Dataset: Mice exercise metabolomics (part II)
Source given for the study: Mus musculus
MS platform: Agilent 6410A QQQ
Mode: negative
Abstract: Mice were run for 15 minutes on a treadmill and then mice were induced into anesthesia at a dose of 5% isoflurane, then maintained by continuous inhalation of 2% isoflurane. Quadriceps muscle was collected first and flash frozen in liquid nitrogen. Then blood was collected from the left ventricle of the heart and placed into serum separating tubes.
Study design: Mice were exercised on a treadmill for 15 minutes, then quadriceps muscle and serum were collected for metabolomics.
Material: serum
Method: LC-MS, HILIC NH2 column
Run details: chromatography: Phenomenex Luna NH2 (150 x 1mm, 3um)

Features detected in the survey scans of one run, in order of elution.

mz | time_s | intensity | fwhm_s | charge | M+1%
339.037 | 922 | 1.5e3 | 40 | - | -
488.284 | 922 | 1.0e3 | 27 | - | -
505.278 | 922 | 9.1e2 | 54 | - | -
313.914 | 922 | 8.5e2 | 16 | - | -
121.034 | 922 | 7.7e2 | 35 | - | -
132.874 | 923 | 1.1e3 | 13 | - | -
417.074 | 923 | 9.0e2 | 25 | - | -
174.960 | 924 | 1.6e3 | 40 | - | -
196.907 | 924 | 1.5e3 | 18 | - | -
170.837 | 924 | 9.3e2 | 6 | - | -
157.126 | 925 | 1.8e3 | 18 | - | -
257.928 | 925 | 1.2e3 | 12 | - | -
270.940 | 925 | 1.2e3 | 9 | - | -
285.104 | 925 | 1.1e3 | 13 | - | -
463.269 | 925 | 7.9e2 | 25 | - | -
330.082 | 926 | 7.7e2 | 12 | - | -
637.347 | 926 | 7.4e2 | 16 | - | -
489.281 | 927 | 1.7e3 | 42 | - | -
396.866 | 927 | 1.2e3 | 27 | 1 | 32
470.259 | 927 | 8.8e2 | 56 | 1 | 44
341.038 | 927 | 8.3e2 | 9 | - | -
256.242 | 927 | 8.0e2 | 11 | - | -
661.371 | 928 | 7.6e2 | 21 | - | -
259.820 | 929 | 1.1e3 | 23 | - | -
171.144 | 929 | 1.0e3 | 32 | - | -
133.003 | 929 | 8.5e2 | 22 | - | -
164.840 | 930 | 1.3e3 | 40 | - | -
159.849 | 930 | 1.2e3 | 20 | - | -
335.910 | 930 | 1.0e3 | 29 | - | -
488.966 | 930 | 7.7e2 | 9 | - | -
143.112 | 931 | 1.2e3 | 44 | - | -
274.882 | 931 | 1.2e3 | 36 | - | -
195.037 | 931 | 1.1e3 | 36 | - | -
501.267 | 931 | 1.1e3 | 67 | - | -
337.902 | 931 | 1.1e3 | 36 | - | -
444.242 | 931 | 8.3e2 | 13 | - | -
442.871 | 931 | 8.0e2 | 45 | - | -
212.932 | 932 | 1.0e3 | 12 | - | -
519.270 | 932 | 8.1e2 | 6 | - | -
132.869 | 933 | 8.1e2 | 6 | - | -
